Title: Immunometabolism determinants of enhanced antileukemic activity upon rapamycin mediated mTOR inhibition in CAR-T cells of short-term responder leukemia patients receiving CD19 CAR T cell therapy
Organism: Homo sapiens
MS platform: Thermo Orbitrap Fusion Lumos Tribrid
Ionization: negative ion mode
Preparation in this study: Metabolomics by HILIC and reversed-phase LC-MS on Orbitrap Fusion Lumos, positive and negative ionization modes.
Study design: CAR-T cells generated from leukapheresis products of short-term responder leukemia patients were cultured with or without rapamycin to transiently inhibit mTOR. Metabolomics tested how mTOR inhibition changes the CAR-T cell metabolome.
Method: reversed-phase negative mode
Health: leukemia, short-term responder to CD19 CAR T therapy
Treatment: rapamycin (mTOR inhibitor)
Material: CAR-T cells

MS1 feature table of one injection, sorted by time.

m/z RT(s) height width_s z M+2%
751.5447 1022 1.1e5 10 - -
244.9853 1022 1.0e5 36 - -
221.0042 1022 1.0e5 20 - -
461.2398 1022 9.8e4 19 - -
505.2658 1022 9.6e4 6 - -
599.0356 1022 9.0e4 5 - -
422.9903 1022 8.9e4 6 - -
830.5909 1023 6.0e5 28 1 -
802.5601 1023 4.2e5 26 1 -
850.5598 1023 3.3e5 26 1 -
241.1082 1023 1.6e5 25 - -
257.1395 1023 1.1e5 26 - -
242.1762 1023 1.0e5 27 - -
243.1602 1023 1.0e5 22 - -
273.0979 1023 1.0e5 36 - -
489.2710 1023 9.5e4 5 - -
239.0925 1023 9.2e4 9 - -
856.6049 1023 2.2e5 23 - -
419.1927 1023 1.2e5 18 - -
716.5236 1023 1.1e5 10 - -
375.1660 1023 1.1e5 24 - -
417.2131 1023 1.0e5 14 - -
138.0197 1023 8.7e4 6 - -
189.9316 1024 3.9e5 24 - -
257.9189 1024 1.1e5 19 - -
313.1652 1024 1.1e5 25 - -
175.0612 1024 1.0e5 44 - -
212.9978 1024 9.1e4 6 - -
687.5450 1024 1.6e5 17 - -
806.5827 1024 9.8e4 12 - -
191.0136 1024 8.2e4 11 - -
776.5454 1025 3.8e5 24 - -
565.0488 1025 1.1e5 20 - -
255.0874 1025 8.4e4 24 - -
804.5754 1026 6.9e5 27 - -
166.0510 1026 2.3e5 44 - -
227.0539 1026 1.1e5 20 - -
832.5988 1026 1.1e5 12 - -
199.0976 1026 1.1e5 34 - -
539.0159 1026 1.1e5 21 - -
857.6097 1026 1.1e5 10 - -
375.2025 1026 9.8e4 15 - -
142.8967 1026 1.3e5 40 - -
357.1919 1026 1.2e5 18 - -
243.1238 1026 1.1e5 27 - -
127.0401 1026 9.5e4 33 - -
299.0138 1026 8.0e4 6 - -
232.9320 1027 1.2e5 35 - -
749.5763 1027 1.6e5 18 - -
275.1499 1027 1.3e5 23 - -
513.0365 1027 1.2e5 7 - -
328.9852 1027 7.6e4 5 - -
187.9419 1028 3.0e5 36 - -
566.3464 1028 2.2e5 12 - -
118.9269 1028 1.7e5 40 - -
316.9481 1028 1.6e5 29 - -
473.2817 1028 1.3e5 29 - -
347.1712 1028 1.2e5 27 - -
187.0612 1028 1.0e5 40 - -
516.9936 1028 9.8e4 5 - -
186.9988 1028 9.7e4 21 - -
492.9935 1028 9.2e4 6 - -
401.0232 1028 7.4e4 8 - -
243.0874 1029 9.7e4 26 - -
301.1294 1029 9.2e4 17 - -
581.0064 1029 8.3e4 26 - -
607.0227 1029 8.3e4 17 - -
364.9857 1029 7.6e4 16 - -
343.1398 1029 7.4e4 15 - -
361.1505 1029 7.2e4 6 - -
299.9193 1030 2.1e5 29 - -
171.0663 1030 1.5e5 41 - -
213.0768 1030 9.7e4 25 - -
561.0185 1030 8.7e4 8 - -
477.0376 1030 7.8e4 26 - -
465.2339 1030 7.7e4 6 - -
260.9970 1030 7.8e4 6 - -
194.9058 1031 1.6e5 27 - -
549.0000 1031 1.0e5 25 - -
627.0295 1031 8.2e4 10 - -
619.0212 1031 7.6e4 7 - -
384.9353 1031 7.5e4 10 - -
613.0131 1031 8.8e4 15 - -
227.0926 1031 8.1e4 2 - -
184.9160 1032 9.5e4 22 - -
241.0720 1032 8.5e4 25 - -
248.0800 1032 2.7e5 37 - -
589.0323 1032 8.1e4 6 - -
461.0435 1032 7.8e4 6 - -
136.8629 1033 1.2e5 49 - -
599.0354 1033 8.4e4 3 - -
377.0225 1033 7.5e4 11 - -
543.0284 1033 7.2e4 5 - -
309.1741 1033 1.1e5 26 - -
204.9893 1033 8.7e4 11 - -
516.9935 1033 8.1e4 24 - -
134.8653 1034 2.8e5 54 - -
367.9065 1034 1.1e5 26 - -
496.9869 1034 7.9e4 14 - -
540.3308 1035 1.5e5 11 - -
